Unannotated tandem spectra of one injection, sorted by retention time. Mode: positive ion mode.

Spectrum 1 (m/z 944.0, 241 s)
strong (>30%): 108.0 129.1 134.0 749.7 796.3 802.3 855.7 875.1 884.9 944.0

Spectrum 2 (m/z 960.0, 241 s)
strong (>30%): 960.0
medium (5-30%): 345.2 559.3 642.4 646.1 813.8 833.3 942.7 958.0 960.1

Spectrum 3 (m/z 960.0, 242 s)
strong (>30%): 788.6 807.1 872.1 886.1 958.0 960.0
medium (5-30%): 767.6 829.2 948.1 952.1

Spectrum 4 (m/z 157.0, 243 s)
strong (>30%): 93.0 98.0 116.0 116.5 120.9 125.0 128.9 134.0 143.0 144.0

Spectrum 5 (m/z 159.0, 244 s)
strong (>30%): 123.0 125.0 129.0 132.0 134.0 134.5 135.0 143.0 143.5 145.0

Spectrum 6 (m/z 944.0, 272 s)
strong (>30%): 944.0
medium (5-30%): 593.9 747.9 782.3 788.9 801.9 804.4 808.5 833.4 926.9

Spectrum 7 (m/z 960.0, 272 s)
strong (>30%): 687.3 774.2 814.4 960.0
medium (5-30%): 291.1 735.9 755.4 835.9 922.0 960.2

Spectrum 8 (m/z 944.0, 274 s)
strong (>30%): 944.0
medium (5-30%): 112.6 576.9 585.5 621.9 633.1 754.4 754.4 852.5 911.1

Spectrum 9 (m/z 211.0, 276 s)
strong (>30%): 101.0 124.5 131.0 132.1 135.0 139.0 155.0 170.0 175.0 185.0

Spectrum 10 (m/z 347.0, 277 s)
strong (>30%): 168.0 204.0 212.9 219.0 229.0 272.3 275.5 278.1 309.0 347.0

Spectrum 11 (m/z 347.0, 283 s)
strong (>30%): 136.9 169.1 176.9 184.2 257.0 259.0 265.9 266.0 335.0 347.0

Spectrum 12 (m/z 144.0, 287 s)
strong (>30%): 101.0 102.0 102.5 108.0 111.0 125.0 134.0 134.5 134.9 144.0

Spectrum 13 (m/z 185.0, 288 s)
strong (>30%): 90.7 103.0 116.0 124.5 125.0 129.0 134.0 143.0 147.0 165.0

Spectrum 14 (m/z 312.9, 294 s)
strong (>30%): 54.0 176.0 205.0 239.9 258.9 269.0 276.9 278.9 294.9 296.9

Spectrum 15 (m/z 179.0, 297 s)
strong (>30%): 116.0 118.0 122.0 132.0 134.0 143.5 144.0 147.0 150.0 177.0

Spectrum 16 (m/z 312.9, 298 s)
strong (>30%): 85.3 114.6 223.0 258.9 266.9 273.4 276.9 278.9 294.9 307.9

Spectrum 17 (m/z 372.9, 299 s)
strong (>30%): 243.0 269.0 284.9 317.1 327.4 332.9 338.9 339.1 354.9 356.9

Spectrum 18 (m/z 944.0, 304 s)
strong (>30%): 944.0
medium (5-30%): 135.0 159.0 690.3 786.2 804.8 844.9 846.8 890.4 944.1

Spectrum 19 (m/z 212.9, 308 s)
strong (>30%): 116.0 125.0 134.0 135.0 136.5 143.0 147.0 173.0 201.0 213.0

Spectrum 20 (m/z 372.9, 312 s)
strong (>30%): 254.0 276.4 286.9 287.9 318.9 324.4 330.2 354.9
medium (5-30%): 147.1 317.4

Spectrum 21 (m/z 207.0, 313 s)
strong (>30%): 101.0 102.0 121.8 134.0 135.3 161.0 175.0 177.0 183.0 193.0

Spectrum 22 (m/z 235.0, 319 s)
strong (>30%): 168.9 198.9 216.9 226.5 235.0
medium (5-30%): 142.5 146.4 164.0 185.5 208.0

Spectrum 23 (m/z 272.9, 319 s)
strong (>30%): 129.0 136.9 178.1 219.1 224.5 227.9 235.0 245.5 249.9 270.4

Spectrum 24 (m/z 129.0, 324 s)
strong (>30%): 47.4 50.8 64.6 66.1 110.0 111.0 116.5 116.9 117.5 125.0

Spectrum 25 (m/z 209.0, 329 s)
strong (>30%): 116.0 125.0 131.0 134.0 137.0 138.0 143.0 175.5 179.0 185.0

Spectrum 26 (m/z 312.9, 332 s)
strong (>30%): 138.6 190.0 276.9 277.9 294.9
medium (5-30%): 219.9 238.9 253.0 290.9 308.9

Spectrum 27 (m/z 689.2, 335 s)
strong (>30%): 291.1 528.5 541.9 563.0 689.2
medium (5-30%): 250.4 352.0 491.1 509.2 602.9

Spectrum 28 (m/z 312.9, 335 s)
strong (>30%): 137.9 169.0 276.9 278.9 294.9 296.9 312.9
medium (5-30%): 193.0 261.9 266.9

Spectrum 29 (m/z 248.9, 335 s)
strong (>30%): 68.9 104.3 118.0 155.0 195.4 200.5 205.0 215.0 221.9 230.9

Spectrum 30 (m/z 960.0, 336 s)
strong (>30%): 960.0
medium (5-30%): 534.9 777.8 801.1 814.8 818.3 830.5 879.2 879.3 960.1

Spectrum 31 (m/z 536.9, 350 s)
strong (>30%): 169.0 271.9 388.5 392.5 397.9 431.8 442.4 446.9 465.0 482.9

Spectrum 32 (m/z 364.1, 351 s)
strong (>30%): 152.1 364.1
medium (5-30%): 103.0 214.1 253.0 288.4 308.9 324.0 327.9 333.0

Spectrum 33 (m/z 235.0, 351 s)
strong (>30%): 198.9 216.9 217.9 234.9
medium (5-30%): 134.9 151.0 162.0 175.0 184.4 194.0

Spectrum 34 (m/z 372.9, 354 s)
strong (>30%): 164.9 190.0 218.2 245.1 248.0 267.0 320.9 336.9 338.9 354.9

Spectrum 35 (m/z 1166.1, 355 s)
strong (>30%): 245.1 944.0
medium (5-30%): 62.5 142.8 184.5 246.1 261.7 980.7 1003.4 1010.5

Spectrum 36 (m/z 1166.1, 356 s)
strong (>30%): 245.1 945.0
medium (5-30%): 124.9 198.5 201.9 246.1 767.0 924.4 943.9 1026.6

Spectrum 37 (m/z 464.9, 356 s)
strong (>30%): 245.1 246.1 298.5 366.0 366.0 391.4 399.2 399.4 432.9 441.5

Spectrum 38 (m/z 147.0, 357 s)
strong (>30%): 88.9 91.0 108.0 116.0 117.0 125.0 131.0 134.0 134.5 143.0

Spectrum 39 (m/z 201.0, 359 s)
strong (>30%): 69.0 99.0 139.0 141.0 146.0 156.0 169.0 173.0 185.0 201.0

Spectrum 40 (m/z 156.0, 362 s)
strong (>30%): 107.0 125.0 134.0 134.5
medium (5-30%): 97.9 99.0 107.0 116.0 135.0 135.9

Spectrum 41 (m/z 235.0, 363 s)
strong (>30%): 198.9 235.0
medium (5-30%): 106.1 157.0 163.5 172.9 189.0 196.3 197.0 227.7

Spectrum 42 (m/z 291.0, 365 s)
strong (>30%): 99.0 159.0 189.0 212.0 235.0 246.0 258.1 261.0 266.4 276.1

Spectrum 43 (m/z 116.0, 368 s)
strong (>30%): 88.0 98.0 99.0 111.0 112.0
medium (5-30%): 76.7

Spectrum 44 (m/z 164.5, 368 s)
strong (>30%): 95.0 98.0 116.0 119.1 134.0 135.0 140.0 143.0 147.0 153.0

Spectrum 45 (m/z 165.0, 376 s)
strong (>30%): 88.0 107.0 122.5 125.0 125.5 133.0 134.0 137.0 143.0 165.0

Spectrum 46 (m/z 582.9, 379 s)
strong (>30%): 129.9 137.0 282.5 308.5 310.0 406.4 447.5 459.4 493.9 512.8

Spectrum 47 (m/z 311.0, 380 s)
strong (>30%): 183.0 226.5 236.5 239.4 266.0 276.9 286.9 290.9 294.9 302.0

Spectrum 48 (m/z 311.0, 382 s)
strong (>30%): 184.9 193.0 221.0 224.5 258.9 260.9 268.0 270.4 276.9 294.9

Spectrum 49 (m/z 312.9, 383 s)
strong (>30%): 137.0 175.0 193.0 204.0 239.0 276.9 279.9 294.9 300.4 312.9

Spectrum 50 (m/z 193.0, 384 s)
strong (>30%): 118.4 129.0 134.0 137.0 151.0 163.0 171.0 172.9 175.0 178.5

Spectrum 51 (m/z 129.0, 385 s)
strong (>30%): 76.0 98.0 106.0 108.0 115.0 119.0 125.0 126.5 129.0
medium (5-30%): 118.5

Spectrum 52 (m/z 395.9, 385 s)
strong (>30%): 53.6 137.0 175.0 266.5 267.9 278.0 318.0 342.9 343.0 354.9

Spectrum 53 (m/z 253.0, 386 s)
strong (>30%): 198.9 216.9 235.0
medium (5-30%): 193.0 218.0 221.9 230.9 235.9 236.0 253.0

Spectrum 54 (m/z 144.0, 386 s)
strong (>30%): 107.0 125.0 134.0 134.9
medium (5-30%): 47.6 91.0 103.0 116.0 123.0 136.5

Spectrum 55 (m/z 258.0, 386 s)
strong (>30%): 113.1 130.1 165.0 183.0 190.0 225.0 229.0 235.0 243.2 251.0

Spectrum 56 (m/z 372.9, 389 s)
strong (>30%): 52.7 268.9 325.8 336.9 354.9
medium (5-30%): 86.0 260.9 315.9 344.9 348.4

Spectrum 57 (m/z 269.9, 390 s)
strong (>30%): 137.0 175.0
medium (5-30%): 190.5 225.9 228.2 231.9 251.9 255.6 259.9 266.9

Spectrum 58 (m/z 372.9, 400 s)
strong (>30%): 313.4 336.9 354.9 372.9
medium (5-30%): 199.0 262.7 313.5 315.5 320.9 327.0

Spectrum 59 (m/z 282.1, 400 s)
strong (>30%): 134.1 199.5 204.0 215.4 239.9 243.4 246.1 249.5 264.1 269.9

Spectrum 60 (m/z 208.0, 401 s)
strong (>30%): 131.1 145.5 148.5 153.5 166.6 169.5 172.0 175.5 185.0 193.5

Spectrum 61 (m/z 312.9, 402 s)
strong (>30%): 258.9 276.9 294.9
medium (5-30%): 188.0 206.2 245.4 247.5 292.2 309.9 312.9

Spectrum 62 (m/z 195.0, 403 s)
strong (>30%): 45.8 54.6 118.9 134.9 157.0 165.9 170.0 175.0 175.0 180.0

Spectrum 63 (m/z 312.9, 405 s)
strong (>30%): 183.9 192.5 235.5 239.4 258.9 272.9 276.9 294.9 296.9 312.9

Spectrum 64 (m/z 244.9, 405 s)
strong (>30%): 137.0 140.0 144.0 198.5 199.0 200.6 204.7 230.9 235.0 243.4

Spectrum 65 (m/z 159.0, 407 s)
strong (>30%): 116.0 117.0 125.0 134.0 141.0 143.0 143.0
medium (5-30%): 107.0 116.5 150.5

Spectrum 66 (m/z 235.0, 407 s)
strong (>30%): 198.9 216.9 235.0
medium (5-30%): 98.0 100.5 134.0 157.0 158.9 163.5 211.0

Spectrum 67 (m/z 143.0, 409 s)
strong (>30%): 98.5 107.0 109.0 109.5 120.5 123.0 125.0 132.0 134.0 143.0

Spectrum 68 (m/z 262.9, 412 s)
strong (>30%): 164.5 194.5 198.9 207.1 216.9 226.9 228.1 244.9 246.1 262.9

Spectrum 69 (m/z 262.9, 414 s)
strong (>30%): 98.0 188.0 197.0 198.9 216.9 235.0 238.9 244.9 246.1
medium (5-30%): 218.9

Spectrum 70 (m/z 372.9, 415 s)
strong (>30%): 275.0 354.9 356.9
medium (5-30%): 113.0 172.1 282.8 297.9 335.0 336.9 349.9

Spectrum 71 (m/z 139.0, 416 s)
strong (>30%): 49.4 60.8 64.7 95.0 95.0 118.9 119.0 126.0 134.0 137.0

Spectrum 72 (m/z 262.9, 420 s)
strong (>30%): 198.9 200.1 201.1 214.4 222.9 226.9 241.0 244.9 246.1 263.0

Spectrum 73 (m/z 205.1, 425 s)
strong (>30%): 143.0 155.0 156.0 175.0 185.0
medium (5-30%): 56.5 62.7 167.0 174.9 189.0

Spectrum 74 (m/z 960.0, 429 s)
strong (>30%): 960.0
medium (5-30%): 87.7 291.1 658.7 754.8 787.7 834.7 878.9 906.1 958.0

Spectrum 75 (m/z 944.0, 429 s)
strong (>30%): 944.0
medium (5-30%): 136.7 175.1 552.7 677.9 737.8 788.9 802.4 843.8 844.3

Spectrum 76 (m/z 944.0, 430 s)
strong (>30%): 811.4 944.0
medium (5-30%): 197.0 775.3 791.2 800.9 814.3 865.3 880.1 944.1

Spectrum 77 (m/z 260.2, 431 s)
strong (>30%): 130.1 147.1 191.0 192.0 198.9 201.0 216.9 235.0 244.9 254.4

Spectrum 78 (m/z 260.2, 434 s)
strong (>30%): 111.7 116.0 125.0 147.1 181.1 212.9 216.9 235.0 236.9 260.2

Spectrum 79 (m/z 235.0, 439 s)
strong (>30%): 198.9 216.9 235.0
medium (5-30%): 113.0 143.5 153.0 178.9 186.1 225.5 233.0

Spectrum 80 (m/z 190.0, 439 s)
strong (>30%): 74.0 93.0 116.9 134.9 135.0 153.0 153.0 162.5 164.5 181.5

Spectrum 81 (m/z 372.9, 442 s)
strong (>30%): 209.0 347.0 354.9 372.9
medium (5-30%): 155.1 294.4 320.4 323.5 324.9 356.9

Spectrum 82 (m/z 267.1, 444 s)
strong (>30%): 136.0 137.1 153.0 154.0 167.0 181.0 185.9 211.0 229.0 267.1

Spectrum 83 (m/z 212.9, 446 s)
strong (>30%): 125.0 134.0 134.5 143.0 153.0 164.0 173.0 181.0 190.0 194.9

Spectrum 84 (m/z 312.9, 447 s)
strong (>30%): 221.4 258.9 259.0 260.9 283.0 286.9 294.9 299.9 312.9
medium (5-30%): 308.9

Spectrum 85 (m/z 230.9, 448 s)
strong (>30%): 150.9 176.1 181.0 181.7 182.9 190.0 192.9 194.9 201.0 230.9

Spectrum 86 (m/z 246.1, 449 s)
strong (>30%): 113.0 123.0 181.0 194.9 203.9 209.9 211.0 229.0 241.9
medium (5-30%): 122.4

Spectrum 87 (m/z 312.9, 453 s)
strong (>30%): 97.0 197.1 209.0 258.9 271.6 276.9 294.9 295.9 301.9 312.9

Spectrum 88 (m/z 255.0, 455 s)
strong (>30%): 216.9 235.0
medium (5-30%): 153.0 191.0 198.9 217.9 236.9 237.0 245.0 255.0

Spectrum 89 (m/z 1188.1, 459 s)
strong (>30%): 267.1 944.0 945.0
medium (5-30%): 171.9 268.1 701.0 726.2 770.9 865.8 1050.1

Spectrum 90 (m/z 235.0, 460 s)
strong (>30%): 154.1 198.9 199.9 216.9 227.9 235.0
medium (5-30%): 104.1 158.9 179.5 187.0

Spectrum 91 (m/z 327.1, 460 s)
strong (>30%): 121.0 169.0 187.0 188.0 191.0 197.0 227.0 301.0 305.4 309.1

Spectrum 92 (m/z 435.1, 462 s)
strong (>30%): 110.0 153.0 227.0 263.5 291.2 301.5 308.5 363.0 396.8 435.1

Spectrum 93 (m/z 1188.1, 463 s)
strong (>30%): 267.1 944.0
medium (5-30%): 202.9 267.9 660.0 697.9 757.8 940.3 945.0 945.0

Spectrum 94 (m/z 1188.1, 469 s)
strong (>30%): 267.1 944.0 945.0
medium (5-30%): 45.9 173.8 213.0 215.3 266.0 556.0 711.7

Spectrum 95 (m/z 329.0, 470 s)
strong (>30%): 148.8 169.0 187.0 197.0 217.5 241.0 254.9 299.9 304.9 329.0

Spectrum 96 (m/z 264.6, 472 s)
strong (>30%): 200.1 207.9 214.1 216.9 220.0 226.9 235.0 236.1 244.9 246.9

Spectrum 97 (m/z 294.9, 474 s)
strong (>30%): 212.1 225.0 243.0 247.4 251.9 255.0 265.0 276.1 291.9 294.9

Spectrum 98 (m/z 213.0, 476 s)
strong (>30%): 125.0 134.0 134.5 143.0 151.0 158.9 165.0 173.0 200.9 213.0

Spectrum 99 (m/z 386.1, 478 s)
strong (>30%): 205.5 241.0 264.0 264.6 290.9 301.0 318.9 346.9 347.9 360.3

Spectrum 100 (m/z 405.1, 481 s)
strong (>30%): 190.0 243.9 291.5 333.9 341.0 348.5 358.0 371.4 373.8 405.1

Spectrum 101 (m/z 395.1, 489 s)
strong (>30%): 267.1
medium (5-30%): 101.5 129.0 154.1 187.6 264.0 281.0 354.2 369.0 375.9

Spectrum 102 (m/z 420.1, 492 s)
strong (>30%): 176.1 225.0 242.1 279.5 302.0 329.9 338.9 347.0 376.5 391.1

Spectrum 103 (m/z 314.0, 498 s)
strong (>30%): 151.0 207.0 217.0 264.0 273.1 276.9 278.9 294.9 295.9 296.9

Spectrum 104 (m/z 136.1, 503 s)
strong (>30%): 94.7 98.0 107.0 112.0 116.0 125.0 125.5 133.0 134.0 136.1

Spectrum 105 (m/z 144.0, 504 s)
strong (>30%): 98.0 107.0 124.0 125.0 134.0 134.5
medium (5-30%): 98.0 116.0 116.5 128.0

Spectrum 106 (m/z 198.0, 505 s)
strong (>30%): 121.0 129.0 134.9 139.0 156.6 157.0 169.0 175.0 181.0 195.5

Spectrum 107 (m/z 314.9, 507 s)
strong (>30%): 230.9 258.2 260.9 276.9 278.9 294.9 296.9 312.9 313.0 314.9

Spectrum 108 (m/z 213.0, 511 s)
strong (>30%): 125.0 134.0 164.0
medium (5-30%): 108.5 116.0 127.0 134.9 143.0 164.9 173.0

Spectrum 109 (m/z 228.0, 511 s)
strong (>30%): 133.0 133.1 135.9 139.0 153.9 161.0 167.0 185.0 192.9 200.8

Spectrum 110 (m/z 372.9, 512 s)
strong (>30%): 205.9 272.9 291.4 295.3 301.4 313.0 318.9 330.4 354.9 372.9

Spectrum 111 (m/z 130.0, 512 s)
strong (>30%): 116.9 125.5
medium (5-30%): 74.8 115.5

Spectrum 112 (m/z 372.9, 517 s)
strong (>30%): 45.3 276.3 310.4 328.9 354.9 372.9
medium (5-30%): 87.1 298.9 347.0 355.9

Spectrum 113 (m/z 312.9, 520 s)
strong (>30%): 186.9 207.3 230.9 242.9 263.9 276.9 294.9 299.9 301.4 312.9

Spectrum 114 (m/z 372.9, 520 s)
strong (>30%): 354.9
medium (5-30%): 140.3 309.9 312.4 318.9 319.9 329.0 336.9 346.9 372.9

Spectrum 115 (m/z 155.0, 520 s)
strong (>30%): 116.0 134.0 134.9 136.5 143.0 145.5
medium (5-30%): 107.0 112.5 125.5 143.5

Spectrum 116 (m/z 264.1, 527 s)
strong (>30%): 164.9 198.9 200.1 206.0 228.1 234.9 246.1
medium (5-30%): 165.0 220.0 264.1

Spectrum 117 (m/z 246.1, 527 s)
strong (>30%): 113.0 116.9 176.5 190.9 199.1 200.9 212.9 221.9 223.1 230.9

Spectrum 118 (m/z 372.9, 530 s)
strong (>30%): 336.9 339.9 354.9 372.9
medium (5-30%): 296.1 299.9 314.8 317.2 338.4 338.9

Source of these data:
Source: Mus musculus
Acquired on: maXis
Study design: Mass spectrometry of mouse samples from a maternal immune stimulation model of autism. Samples cover feces, intestine, cecum, brain and serum, plus plant feed and control runs.
Material: intestine
Title: Autism MIA mouse model 20140808
